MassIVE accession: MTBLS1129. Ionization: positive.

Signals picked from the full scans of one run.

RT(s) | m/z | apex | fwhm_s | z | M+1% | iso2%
163 | 749.370 | 2.8e4 | 2 | 2 | 48 | -
163 | 511.756 | 2.3e4 | 2 | - | - | -
163 | 749.121 | 1.9e4 | 2 | 2 | 117 | -
163 | 465.923 | 5.2e3 | 2 | 3 | 57 | -
163 | 516.309 | 4.8e3 | 3 | 2 | 59 | -
163 | 587.319 | 3.7e3 | 2 | 2 | 61 | -
164 | 511.506 | 1.9e4 | 2 | 2 | 69 | -
164 | 681.672 | 9.4e3 | 2 | 3 | 115 | -
164 | 512.258 | 5.7e3 | 2 | - | - | -
164 | 573.304 | 5.6e3 | 2 | 2 | 53 | -
164 | 517.258 | 5.3e3 | 3 | 2 | 55 | -
164 | 521.245 | 4.6e3 | 2 | - | - | -
164 | 622.318 | 4.2e3 | 2 | - | - | -
164 | 491.932 | 2.0e4 | 2 | 3 | 73 | -
164 | 737.387 | 7.4e3 | 2 | 2 | 78 | -
164 | 504.578 | 5.9e3 | 2 | 3 | 66 | -
164 | 236.073 | 3.6e3 | 2 | - | - | -
164 | 504.584 | 5.9e3 | 3 | 3 | 65 | -
164 | 506.270 | 5.7e3 | 4 | 2 | 56 | -
164 | 623.299 | 5.7e3 | 3 | - | - | -
165 | 478.238 | 2.9e4 | 2 | 2 | 53 | -
165 | 637.312 | 1.3e4 | 2 | 3 | 107 | -
165 | 487.723 | 5.6e3 | 2 | 2 | 60 | -
165 | 487.973 | 5.4e3 | 2 | - | - | -
165 | 478.490 | 2.9e4 | 2 | - | - | -
165 | 400.583 | 1.5e4 | 2 | 3 | 66 | -
165 | 478.987 | 7.8e3 | 2 | - | - | -
165 | 600.870 | 4.1e3 | 1 | - | - | -
165 | 437.235 | 3.3e4 | 2 | 1 | 17 | -
165 | 538.782 | 1.8e4 | 2 | 2 | 35 | -
165 | 538.532 | 1.6e4 | 2 | 2 | 81 | -
165 | 431.228 | 6.7e3 | 2 | - | - | -
165 | 431.027 | 5.1e3 | 2 | - | - | -
165 | 431.429 | 4.0e3 | 2 | - | - | -
165 | 717.699 | 3.9e3 | 2 | 3 | 94 | -
166 | 300.199 | 1.6e4 | 2 | 2 | 31 | -
166 | 415.253 | 8.9e3 | 2 | - | - | -
166 | 272.933 | 8.2e3 | 2 | - | - | -
166 | 441.183 | 6.9e3 | 2 | - | - | -
166 | 263.138 | 1.2e4 | 3 | - | - | -
166 | 688.772 | 6.4e3 | 2 | 2 | 76 | -
166 | 360.236 | 4.9e3 | 3 | - | - | -
166 | 268.090 | 3.9e3 | 2 | - | - | -
166 | 343.130 | 9.2e3 | 2 | - | - | -
166 | 456.235 | 4.1e3 | 2 | - | - | -
167 | 397.227 | 3.1e4 | 2 | 2 | 40 | -
167 | 231.907 | 6.1e3 | 7 | - | - | -
167 | 248.223 | 2.0e4 | 2 | 1 | 11 | -
167 | 257.975 | 5.7e3 | 8 | - | - | -
167 | 416.199 | 4.3e3 | 2 | - | - | -
167 | 443.826 | 3.8e3 | 2 | - | - | -
167 | 443.425 | 4.3e3 | 2 | - | - | -
167 | 911.943 | 4.2e3 | 2 | 2 | 90 | -
167 | 442.926 | 4.2e3 | 2 | - | - | -
167 | 154.005 | 4.1e3 | 80 | - | - | -
167 | 441.791 | 7.4e3 | 2 | - | - | -
167 | 882.564 | 5.7e3 | 2 | 1 | 45 | -
167 | 442.285 | 4.0e3 | 2 | - | - | -
168 | 245.138 | 6.0e3 | 3 | - | - | -
168 | 236.999 | 4.8e3 | 16 | - | - | -
168 | 583.299 | 4.3e3 | 3 | - | - | -
168 | 443.270 | 7.6e3 | 1 | - | - | -
168 | 462.253 | 6.5e3 | 2 | - | - | -
168 | 530.754 | 4.1e3 | 2 | 2 | 68 | -
168 | 555.360 | 4.0e3 | 2 | - | - | -
168 | 236.070 | 3.7e3 | 10 | - | - | -
169 | 439.167 | 3.0e4 | 3 | 1 | 18 | 36
169 | 375.166 | 6.5e3 | 2 | - | - | -
169 | 273.095 | 5.0e3 | 3 | - | - | -
170 | 272.936 | 8.4e3 | 12 | - | - | -
170 | 476.306 | 3.0e4 | 2 | 1 | 20 | -
170 | 481.261 | 2.2e4 | 2 | 1 | 19 | -
170 | 498.943 | 5.9e3 | 2 | 3 | 85 | -
170 | 459.278 | 5.0e3 | 1 | - | - | -
170 | 629.640 | 4.8e3 | 2 | 3 | 95 | -
171 | 177.954 | 6.3e3 | 72 | - | - | -
171 | 217.038 | 3.8e3 | 2 | - | - | -
171 | 608.915 | 3.9e3 | 2 | - | - | -
172 | 609.119 | 4.2e3 | 2 | - | - | -
172 | 594.614 | 1.5e4 | 2 | 3 | 100 | -
172 | 433.941 | 1.0e4 | 3 | 2 | 49 | -
172 | 434.194 | 9.3e3 | 2 | - | - | -
172 | 578.252 | 8.5e3 | 2 | 3 | 76 | -
172 | 538.527 | 4.0e3 | 2 | - | - | -
172 | 455.700 | 3.8e3 | 2 | 2 | 54 | -
172 | 538.283 | 3.8e3 | 2 | 2 | 81 | -
172 | 554.262 | 5.4e3 | 2 | - | - | -
172 | 469.502 | 5.1e3 | 2 | 2 | 52 | -
172 | 847.898 | 5.1e3 | 2 | 2 | 109 | -
172 | 393.954 | 1.0e4 | 2 | - | - | -
172 | 474.908 | 6.5e3 | 2 | - | - | -
172 | 536.584 | 6.0e3 | 2 | 3 | 92 | -
172 | 469.749 | 5.3e3 | 2 | - | - | -
172 | 416.227 | 4.7e3 | 3 | - | - | -
173 | 520.803 | 1.3e4 | 2 | 2 | 59 | -
173 | 402.687 | 7.2e3 | 2 | 2 | 51 | -
173 | 402.940 | 7.2e3 | 2 | - | - | -
173 | 785.390 | 6.0e3 | 2 | 2 | 86 | -
173 | 524.930 | 5.0e3 | 3 | - | - | -
173 | 516.310 | 8.2e3 | 2 | 1 | 28 | -
173 | 637.862 | 4.0e3 | 3 | - | - | -
174 | 407.460 | 6.5e3 | 2 | 2 | 46 | -
174 | 681.383 | 6.2e3 | 2 | 2 | 69 | -
174 | 407.708 | 5.6e3 | 3 | - | - | -
174 | 520.332 | 2.4e4 | 2 | 1 | 23 | -
174 | 525.287 | 1.5e4 | 2 | - | - | -
174 | 257.979 | 5.3e3 | 8 | - | - | -
175 | 334.221 | 4.2e3 | 2 | - | - | -
175 | 334.976 | 4.5e3 | 2 | - | - | -
176 | 463.160 | 1.5e4 | 2 | 1 | 20 | -
176 | 415.732 | 3.9e3 | 3 | - | - | -
176 | 304.211 | 8.0e3 | 2 | - | - | -
176 | 377.181 | 7.7e3 | 2 | 1 | 17 | -
176 | 506.508 | 6.7e3 | 2 | 2 | 61 | -
176 | 506.760 | 6.2e3 | 2 | 2 | 45 | -
176 | 257.975 | 5.0e3 | 3 | - | - | -
177 | 255.945 | 1.5e4 | 43 | - | - | -
177 | 448.209 | 6.2e3 | 2 | 3 | 68 | -
178 | 218.977 | 4.4e3 | 7 | - | - | -
178 | 236.070 | 3.7e3 | 9 | - | - | -
178 | 197.003 | 1.1e4 | 3 | - | - | -
178 | 564.358 | 1.6e4 | 2 | 1 | 27 | -
178 | 569.312 | 1.1e4 | 2 | 1 | 21 | -
178 | 257.979 | 5.4e3 | 3 | - | - | -
179 | 276.126 | 9.0e3 | 2 | - | - | -
179 | 441.396 | 2.1e4 | 2 | - | - | -
179 | 445.178 | 6.1e3 | 2 | - | - | -
179 | 473.732 | 5.0e3 | 2 | - | - | -
179 | 427.185 | 4.3e3 | 2 | - | - | -
179 | 624.615 | 4.2e3 | 2 | 3 | 113 | -
179 | 282.907 | 3.6e3 | 3 | - | - | -
179 | 611.969 | 2.5e4 | 2 | 3 | 98 | -
179 | 255.945 | 1.5e4 | 3 | - | - | -
179 | 459.981 | 1.4e4 | 2 | - | - | -
179 | 468.967 | 8.6e3 | 2 | - | - | -
179 | 468.714 | 7.8e3 | 3 | 2 | 59 | -
179 | 473.484 | 4.1e3 | 3 | 2 | 82 | -
179 | 126.128 | 4.0e3 | 1 | - | - | -
180 | 666.348 | 4.8e3 | 2 | - | - | -
180 | 183.186 | 4.0e3 | 3 | - | - | -
180 | 666.547 | 3.7e3 | 2 | - | - | -
181 | 272.936 | 8.8e3 | 6 | - | - | -
181 | 257.975 | 5.3e3 | 4 | - | - | -
181 | 783.355 | 4.5e3 | 2 | - | - | -
181 | 362.889 | 3.3e4 | 3 | - | - | -
181 | 88.953 | 2.5e4 | 2 | - | - | -
181 | 316.054 | 2.3e4 | 1 | - | - | -
181 | 198.940 | 2.0e4 | 1 | - | - | -
181 | 188.919 | 1.5e4 | 1 | - | - | -
181 | 318.879 | 1.4e4 | 2 | - | - | -
181 | 231.907 | 9.6e3 | 23 | - | - | -
181 | 151.035 | 7.6e3 | 88 | - | - | -
181 | 100.111 | 5.5e3 | 2 | - | - | -
181 | 77.038 | 5.2e3 | 2 | - | - | -
181 | 216.951 | 4.1e3 | 17 | - | - | -
182 | 783.853 | 1.1e4 | 3 | 2 | 84 | -
182 | 535.558 | 5.7e3 | 3 | 3 | 86 | -
182 | 608.383 | 1.3e4 | 2 | 1 | 25 | -
182 | 427.167 | 1.1e4 | 2 | 1 | 18 | -
182 | 613.338 | 7.5e3 | 2 | - | - | -
182 | 652.028 | 7.0e3 | 2 | 3 | 96 | -
182 | 363.166 | 3.9e3 | 2 | - | - | -
184 | 520.265 | 5.6e3 | 2 | 3 | 77 | -
184 | 540.043 | 5.7e3 | 3 | - | - | -
184 | 539.792 | 4.6e3 | 3 | 2 | 78 | -
184 | 515.419 | 2.4e4 | 2 | 1 | 33 | 6
185 | 481.234 | 1.4e4 | 2 | 3 | 82 | -
185 | 457.174 | 1.4e4 | 2 | 1 | 21 | 36
185 | 484.245 | 6.0e3 | 2 | 2 | 45 | -
185 | 457.179 | 1.4e4 | 2 | 1 | 21 | 37
185 | 556.989 | 1.2e4 | 2 | 3 | 99 | -
185 | 652.411 | 8.7e3 | 2 | 1 | 29 | -
185 | 657.364 | 4.0e3 | 2 | - | - | -
186 | 326.065 | 4.4e3 | 2 | - | - | -
186 | 411.170 | 2.2e4 | 2 | 1 | 18 | 33
186 | 459.750 | 4.3e3 | 2 | 2 | 69 | -
186 | 433.151 | 3.8e3 | 2 | - | - | -
187 | 243.206 | 1.7e4 | 2 | - | - | -
187 | 726.338 | 7.6e3 | 2 | 2 | 70 | -
187 | 250.180 | 4.3e3 | 1 | - | - | -
187 | 255.010 | 3.7e3 | 19 | - | - | -
187 | 237.002 | 4.9e3 | 4 | - | - | -
187 | 489.733 | 5.8e3 | 2 | 2 | 60 | -
187 | 422.551 | 5.2e3 | 2 | - | - | -
187 | 680.356 | 3.7e3 | 3 | 1 | 60 | -
188 | 326.827 | 6.8e3 | 2 | 3 | 66 | -
188 | 513.812 | 5.5e3 | 3 | 2 | 52 | -
188 | 655.888 | 3.5e3 | 2 | 2 | 79 | -
188 | 423.172 | 7.8e3 | 2 | - | - | -
188 | 696.436 | 5.6e3 | 2 | - | - | -
188 | 913.422 | 4.7e3 | 2 | - | - | -
188 | 913.632 | 3.7e3 | 2 | - | - | -
188 | 913.222 | 3.7e3 | 3 | - | - | -
189 | 273.166 | 1.5e4 | 4 | 1 | 11 | -
189 | 713.422 | 5.5e3 | 2 | - | - | -
189 | 257.975 | 5.1e3 | 6 | - | - | -
189 | 713.685 | 4.2e3 | 2 | 3 | 113 | -
189 | 229.142 | 1.5e4 | 2 | - | - | -
189 | 217.107 | 8.3e3 | 3 | - | - | -
190 | 272.936 | 8.6e3 | 5 | - | - | -
190 | 173.080 | 4.2e3 | 3 | - | - | -
190 | 358.713 | 5.9e3 | 2 | - | - | -
190 | 204.106 | 6.2e3 | 2 | - | - | -
190 | 218.977 | 4.4e3 | 14 | - | - | -
190 | 527.947 | 4.8e3 | 2 | 3 | 100 | -
191 | 241.105 | 1.3e4 | 2 | - | - | -
191 | 257.979 | 4.9e3 | 5 | - | - | -
191 | 740.458 | 3.8e3 | 2 | - | - | -
192 | 255.945 | 1.5e4 | 16 | - | - | -
192 | 188.069 | 4.3e3 | 5 | - | - | -
192 | 799.316 | 4.1e3 | 2 | - | - | -
192 | 799.190 | 3.9e3 | 2 | - | - | -
193 | 236.999 | 5.1e3 | 29 | - | - | -
193 | 503.537 | 4.5e3 | 2 | 2 | 67 | -
193 | 913.210 | 3.8e3 | 2 | - | - | -
193 | 271.114 | 5.7e3 | 2 | - | - | -
193 | 503.790 | 4.1e3 | 3 | - | - | -
194 | 272.933 | 8.7e3 | 3 | - | - | -
194 | 841.451 | 3.9e3 | 2 | - | - | -
194 | 560.968 | 1.3e4 | 2 | 3 | 92 | -
194 | 431.706 | 5.9e3 | 2 | - | - | -
194 | 738.904 | 4.0e3 | 2 | 2 | 75 | -
195 | 645.594 | 1.4e4 | 2 | - | - | -
195 | 645.341 | 1.0e4 | 2 | 2 | 113 | -
195 | 626.838 | 5.7e3 | 2 | 2 | 45 | -
195 | 860.118 | 5.2e3 | 2 | 3 | 146 | -
195 | 655.079 | 4.9e3 | 2 | 2 | 50 | -
195 | 626.583 | 4.4e3 | 2 | 2 | 120 | -
195 | 524.265 | 3.6e3 | 3 | - | - | -
195 | 272.936 | 9.1e3 | 4 | - | - | -
195 | 641.331 | 4.6e3 | 3 | - | - | -
195 | 646.098 | 4.5e3 | 3 | - | - | -
195 | 654.831 | 4.1e3 | 2 | 2 | 104 | -
196 | 633.337 | 4.9e3 | 3 | 1 | 38 | -
196 | 695.960 | 3.6e3 | 2 | - | - | -
196 | 259.203 | 2.4e4 | 3 | 1 | 16 | -
196 | 622.347 | 1.1e4 | 2 | 2 | 67 | -
196 | 601.218 | 6.1e3 | 2 | - | - | -
196 | 427.881 | 5.1e3 | 2 | 3 | 73 | -
196 | 218.151 | 5.8e3 | 5 | - | - | -
196 | 567.293 | 1.1e4 | 2 | 2 | 60 | -
196 | 666.343 | 6.0e3 | 2 | 2 | 74 | -
197 | 553.780 | 5.2e3 | 3 | 2 | 40 | -
197 | 255.942 | 1.4e4 | 3 | - | - | -
197 | 631.343 | 4.2e3 | 2 | - | - | -
197 | 553.533 | 4.2e3 | 3 | 2 | 90 | -
198 | 203.063 | 1.2e4 | 4 | - | - | -
198 | 315.078 | 3.8e3 | 2 | - | - | -
198 | 793.426 | 3.8e3 | 3 | 3 | 126 | -
198 | 299.110 | 2.3e4 | 2 | 1 | 11 | -
198 | 406.653 | 5.0e3 | 2 | - | - | -
199 | 285.131 | 1.3e4 | 2 | - | - | -
199 | 766.856 | 9.0e3 | 4 | - | - | -
199 | 857.670 | 1.0e4 | 4 | - | - | -
199 | 830.678 | 9.2e3 | 4 | - | - | -
199 | 712.222 | 7.4e3 | 2 | - | - | -
199 | 772.692 | 6.5e3 | 3 | - | - | -
199 | 752.644 | 4.4e3 | 2 | - | - | -
199 | 257.975 | 4.4e3 | 6 | - | - | -
200 | 650.978 | 2.7e4 | 3 | - | - | -
200 | 939.849 | 2.5e4 | 4 | - | - | -
200 | 939.734 | 2.2e4 | 3 | 3 | 123 | -
200 | 779.611 | 2.1e4 | 4 | - | - | -
200 | 185.114 | 2.0e4 | 3 | - | - | -
200 | 714.728 | 1.8e4 | 2 | - | - | -
200 | 857.471 | 1.5e4 | 4 | - | - | -
200 | 939.627 | 1.4e4 | 3 | 3 | 205 | -
200 | 714.895 | 1.2e4 | 2 | - | - | -
200 | 651.289 | 1.1e4 | 2 | - | - | -
200 | 952.520 | 1.1e4 | 4 | - | - | -
200 | 766.704 | 1.1e4 | 4 | - | - | -
200 | 952.635 | 1.1e4 | 4 | - | - | -
200 | 712.011 | 9.1e3 | 3 | - | - | -
200 | 952.408 | 8.6e3 | 4 | 3 | 102 | -
200 | 857.773 | 8.3e3 | 4 | - | - | -
200 | 849.859 | 7.2e3 | 4 | - | - | -
200 | 752.401 | 5.2e3 | 2 | 2 | 56 | -
200 | 664.609 | 5.2e3 | 3 | - | - | -
200 | 715.061 | 5.2e3 | 2 | - | - | -
200 | 952.963 | 5.1e3 | 4 | - | - | -
200 | 996.510 | 5.1e3 | 2 | - | - | -
200 | 779.973 | 5.1e3 | 3 | - | - | -
200 | 771.334 | 4.5e3 | 4 | - | - | -
200 | 247.086 | 4.4e3 | 3 | - | - | -
200 | 713.950 | 4.4e3 | 3 | - | - | -
200 | 944.393 | 3.5e3 | 5 | - | - | -
200 | 714.644 | 1.6e4 | 3 | - | - | -
200 | 705.560 | 1.6e4 | 4 | - | - | -
200 | 712.086 | 1.1e4 | 3 | - | - | -
200 | 714.981 | 7.6e3 | 4 | - | - | -
200 | 905.914 | 7.6e3 | 1 | - | - | -
200 | 952.855 | 7.1e3 | 4 | - | - | -
200 | 903.010 | 6.9e3 | 4 | - | - | -
200 | 361.139 | 6.3e3 | 2 | - | - | -
200 | 850.059 | 5.4e3 | 3 | - | - | -
200 | 771.243 | 5.1e3 | 4 | - | - | -
200 | 772.874 | 4.5e3 | 3 | - | - | -
200 | 830.927 | 4.5e3 | 3 | - | - | -
200 | 714.060 | 3.9e3 | 3 | - | - | -
200 | 779.791 | 1.2e4 | 4 | - | - | -
200 | 830.505 | 1.1e4 | 3 | - | - | -
200 | 849.759 | 7.1e3 | 3 | - | - | -
200 | 903.196 | 5.7e3 | 4 | - | - | -
200 | 944.285 | 5.0e3 | 4 | - | - | -
200 | 651.436 | 4.8e3 | 3 | - | - | -
200 | 846.671 | 3.8e3 | 3 | - | - | -
201 | 944.066 | 4.7e3 | 5 | - | - | -
201 | 712.371 | 4.6e3 | 3 | - | - | -
201 | 828.176 | 4.4e3 | 3 | - | - | -
201 | 942.294 | 3.7e3 | 3 | - | - | -
201 | 240.150 | 2.1e4 | 3 | 1 | 16 | -
201 | 218.154 | 4.7e3 | 3 | - | - | -
201 | 536.281 | 1.8e4 | 2 | 2 | 61 | -
201 | 940.299 | 1.3e4 | 3 | - | - | -
201 | 940.519 | 4.9e3 | 5 | - | - | -
202 | 940.403 | 8.6e3 | 4 | - | - | -
202 | 218.977 | 3.9e3 | 3 | - | - | -
202 | 940.184 | 1.9e4 | 7 | - | - | -
202 | 942.396 | 5.8e3 | 2 | 2 | 61 | -
202 | 659.668 | 4.7e3 | 2 | - | - | -
202 | 594.549 | 4.3e3 | 3 | - | - | -
202 | 126.996 | 3.5e3 | 3 | - | - | -
202 | 594.799 | 4.1e3 | 2 | - | - | -
203 | 887.727 | 8.2e3 | 5 | - | - | -
203 | 341.132 | 3.9e3 | 2 | - | - | -
203 | 887.948 | 6.8e3 | 3 | - | - | -
203 | 697.343 | 5.9e3 | 2 | - | - | -
203 | 566.562 | 3.7e3 | 2 | - | - | -
203 | 692.134 | 2.7e4 | 3 | - | - | -
203 | 755.329 | 2.0e4 | 3 | - | - | -
203 | 834.255 | 9.2e3 | 3 | - | - | -
203 | 926.720 | 7.2e3 | 4 | - | - | -
203 | 887.891 | 7.1e3 | 3 | - | - | -
203 | 697.667 | 6.8e3 | 2 | 3 | 71 | -
203 | 926.606 | 5.8e3 | 3 | - | - | -
203 | 755.600 | 4.4e3 | 4 | - | - | -
203 | 926.498 | 4.3e3 | 2 | 3 | 197 | -
203 | 924.943 | 4.2e3 | 3 | - | - | -
203 | 832.755 | 4.0e3 | 3 | - | - | -
203 | 923.286 | 3.8e3 | 3 | - | - | -
203 | 725.557 | 3.7e3 | 2 | - | - | -
204 | 922.839 | 2.7e4 | 3 | - | - | -
204 | 922.948 | 1.7e4 | 4 | - | - | -
204 | 933.172 | 1.2e4 | 3 | - | - | -
204 | 692.468 | 9.8e3 | 3 | - | - | -
204 | 830.959 | 9.4e3 | 3 | - | - | -
204 | 755.516 | 7.3e3 | 3 | - | - | -
204 | 834.357 | 6.8e3 | 2 | - | - | -
204 | 758.410 | 4.5e3 | 4 | - | - | -
204 | 925.052 | 3.8e3 | 3 | - | - | -
204 | 830.665 | 3.0e4 | 3 | - | - | -
204 | 447.386 | 2.0e4 | 3 | - | - | -
204 | 389.210 | 1.2e4 | 3 | - | - | -
204 | 991.504 | 9.2e3 | 5 | - | - | -
204 | 871.645 | 8.6e3 | 1 | - | - | -
204 | 451.166 | 6.7e3 | 3 | - | - | -
204 | 758.587 | 5.1e3 | 3 | - | - | -
204 | 427.666 | 3.4e4 | 2 | - | - | -
204 | 426.790 | 3.1e4 | 1 | - | - | -
204 | 377.184 | 2.6e4 | 2 | 1 | 17 | 32
204 | 463.143 | 2.2e4 | 3 | 1 | 17 | 41
204 | 425.772 | 2.1e4 | 1 | - | - | -
204 | 126.128 | 2.0e4 | 2 | 1 | 8 | -
204 | 855.373 | 1.7e4 | 2 | 1 | 44 | 91
204 | 991.376 | 1.6e4 | 5 | - | - | -
204 | 991.248 | 1.6e4 | 5 | - | - | -
204 | 933.059 | 1.5e4 | 4 | - | - | -
204 | 427.767 | 1.2e4 | 1 | - | - | -
204 | 526.130 | 1.2e4 | 2 | 1 | 26 | 36
204 | 429.394 | 9.4e3 | 1 | - | - | -
204 | 881.277 | 8.0e3 | 3 | - | - | -
204 | 926.942 | 6.8e3 | 4 | - | - | -
204 | 991.636 | 6.8e3 | 2 | - | - | -
204 | 933.300 | 6.4e3 | 4 | - | - | -
204 | 927.057 | 6.4e3 | 3 | - | - | -
204 | 532.145 | 5.1e3 | 3 | - | - | -
204 | 335.173 | 5.1e3 | 2 | - | - | -
204 | 834.454 | 5.0e3 | 4 | - | - | -
204 | 831.062 | 4.1e3 | 4 | - | - | -
204 | 692.638 | 3.7e3 | 3 | - | - | -
206 | 203.063 | 1.3e4 | 3 | 1 | 13 | -
206 | 388.190 | 5.3e3 | 2 | 2 | 47 | -
206 | 218.974 | 3.9e3 | 3 | - | - | -
206 | 873.937 | 3.6e3 | 2 | 2 | 84 | -
207 | 363.168 | 4.7e3 | 2 | - | - | -
207 | 397.177 | 3.9e3 | 2 | - | - | -
207 | 998.440 | 3.5e3 | 2 | - | - | -
207 | 257.975 | 4.2e3 | 2 | - | - | -
208 | 940.065 | 4.9e3 | 3 | - | - | -
208 | 218.151 | 5.4e3 | 6 | - | - | -
208 | 775.431 | 5.5e3 | 3 | - | - | -
208 | 723.868 | 4.3e3 | 4 | - | - | -
209 | 304.247 | 9.2e3 | 2 | - | - | -
209 | 229.139 | 4.6e3 | 3 | - | - | -
209 | 154.005 | 3.7e3 | 45 | - | - | -
210 | 282.903 | 3.8e3 | 4 | - | - | -
210 | 331.208 | 8.5e3 | 4 | - | - | -
210 | 236.999 | 4.6e3 | 2 | - | - | -
211 | 218.974 | 4.0e3 | 4 | - | - | -
211 | 316.054 | 2.3e4 | 1 | - | - | -
